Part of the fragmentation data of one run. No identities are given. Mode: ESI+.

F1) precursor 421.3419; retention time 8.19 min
109.067	187
109.094	178
125.124	166
137.098	172
161.143	116
175.066	164
180.990	274
188.142	161
191.178	131
195.112	134
199.150	122
204.087	119
205.164	297
215.146	187
237.057	211
269.190	155
269.216	122
271.235	166
277.227	202
279.117	110
285.147	244
311.129	202
323.269	110
324.286	270
353.294	116
361.298	217
367.173	128
368.178	134
401.315	318
401.340	265
405.337	282
405.391	306
419.178	122
419.301	137
419.358	339
421.344	999

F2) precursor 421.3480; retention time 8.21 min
107.088	579
119.081	276
162.979	227
163.072	331
163.106	289
165.133	399
171.125	331
180.985	937
193.180	351
201.166	276
212.165	406
213.162	620
217.165	475
219.126	255
233.200	358
241.220	282
242.219	227
243.211	248
256.205	351
258.239	317
269.194	282
273.233	227
277.209	303
281.254	462
303.178	282
309.231	303
313.237	351
324.254	503
325.293	365
340.264	234
349.175	999
367.191	289
401.339	420
402.332	276
406.411	317
419.337	234

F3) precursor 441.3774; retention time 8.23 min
101.060	28
112.047	27
125.057	30
135.117	75
137.141	35
147.114	32
150.132	33
159.091	27
161.123	43
163.098	35
163.138	29
167.090	34
173.128	56
177.126	49
187.156	59
189.167	37
205.164	38
229.143	29
229.188	35
234.168	36
239.188	41
245.226	59
261.168	31
283.689	28
287.229	39
295.205	31
297.215	35
301.218	29
309.209	27
315.239	41
407.311	32
425.317	45
425.439	35
439.353	999
439.422	50
441.372	226

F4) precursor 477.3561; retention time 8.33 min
83.053	58
95.051	42
106.076	21
139.153	32
143.080	62
149.083	45
153.087	30
155.062	40
187.143	31
195.108	36
205.085	43
223.137	14
224.135	37
257.111	21
262.983	23
279.232	52
295.227	25
296.042	38
305.221	29
318.195	28
345.195	21
345.306	38
354.782	33
392.302	12
411.762	21
419.293	27
437.266	41
437.337	15
452.392	29
455.345	28
457.053	37
457.341	24
461.224	27
475.274	27
475.336	33
477.354	999

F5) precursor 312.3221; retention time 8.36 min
88.078	105
123.081	74
155.088	15
184.073	15
197.104	78
200.213	46
241.215	43
257.141	55
275.201	30
276.273	41
293.281	54
312.326	999

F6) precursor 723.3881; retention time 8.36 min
115.069	52
117.070	51
117.092	96
133.098	53
137.090	50
175.128	75
191.092	59
235.064	49
235.188	63
251.094	54
265.148	49
277.135	55
291.206	54
318.271	50
327.257	64
337.095	166
365.127	60
365.154	55
374.305	53
417.203	72
447.295	127
448.293	73
483.348	58
519.277	55
555.213	76
560.442	55
564.367	56
611.167	56
612.277	70
625.497	63
667.329	52
687.419	63
707.513	50
721.374	74
721.524	96
723.383	999

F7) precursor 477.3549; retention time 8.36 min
107.087	64
125.063	71
135.071	66
175.104	64
209.112	79
225.131	64
231.204	49
239.152	73
265.168	26
267.133	106
279.204	52
285.194	87
311.307	64
329.158	41
333.241	44
337.115	20
435.900	17
461.210	34
461.372	50
475.359	53
477.352	999

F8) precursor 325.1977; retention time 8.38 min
111.118	31
163.145	43
173.135	45
185.131	35
188.159	52
191.177	41
196.128	32
213.114	29
213.190	15
241.222	23
263.139	13
273.327	13
323.315	32
325.194	999

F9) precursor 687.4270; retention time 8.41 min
175.130	93
177.017	86
179.035	250
207.029	165
220.984	66
221.008	127
223.021	306
225.041	302
248.966	123
249.007	160
251.022	240
267.019	126
268.013	60
269.033	105
295.013	285
297.025	999
298.035	102
312.987	64
313.020	167
315.035	648
316.034	85
369.074	86
371.099	202
372.092	73
425.150	152
427.152	293
428.160	145
481.208	207
483.220	419
484.223	120
509.279	108
557.305	132
558.296	82
613.358	375
614.374	166
685.485	103

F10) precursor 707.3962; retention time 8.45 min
87.047	85
91.040	78
99.041	67
99.068	107
135.117	61
151.118	72
157.119	62
173.121	75
176.131	68
221.014	70
245.231	68
260.054	73
291.192	72
291.213	67
297.226	86
307.217	78
349.131	71
365.128	382
366.150	73
375.146	123
395.357	68
411.332	65
428.111	73
438.370	70
483.221	70
492.372	86
529.426	63
544.464	80
597.308	76
613.349	88
614.307	62
639.354	68
673.505	83
705.441	103
705.485	76
707.400	999

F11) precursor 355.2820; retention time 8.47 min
85.093	247
97.104	231
101.045	192
118.090	130
125.124	199
157.097	176
163.067	78
214.127	202
241.156	130
339.333	150
353.088	75
353.317	176
355.280	999

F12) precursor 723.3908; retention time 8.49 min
113.061	117
175.128	43
189.148	46
193.118	43
233.188	39
241.220	42
275.043	45
297.224	42
302.209	41
319.156	49
338.120	53
397.224	39
399.283	40
416.194	45
451.120	52
465.220	76
519.231	42
521.277	62
537.186	60
555.169	50
555.207	45
556.225	53
557.201	65
600.292	39
611.272	91
612.271	47
621.481	43
667.320	95
667.333	101
668.304	114
684.426	41
687.436	47
720.500	58
721.411	90
721.492	139
723.393	999

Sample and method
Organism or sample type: Homo sapiens
Instrument: maXis
Preparation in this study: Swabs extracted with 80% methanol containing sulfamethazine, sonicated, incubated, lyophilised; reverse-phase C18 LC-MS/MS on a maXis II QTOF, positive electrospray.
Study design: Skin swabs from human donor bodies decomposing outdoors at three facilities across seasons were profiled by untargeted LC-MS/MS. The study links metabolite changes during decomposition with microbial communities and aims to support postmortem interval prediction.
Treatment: decomposition of donor body outdoors
Extract: 80% methanol
Method: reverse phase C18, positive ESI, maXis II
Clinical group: deceased
Material: skin swab
Project: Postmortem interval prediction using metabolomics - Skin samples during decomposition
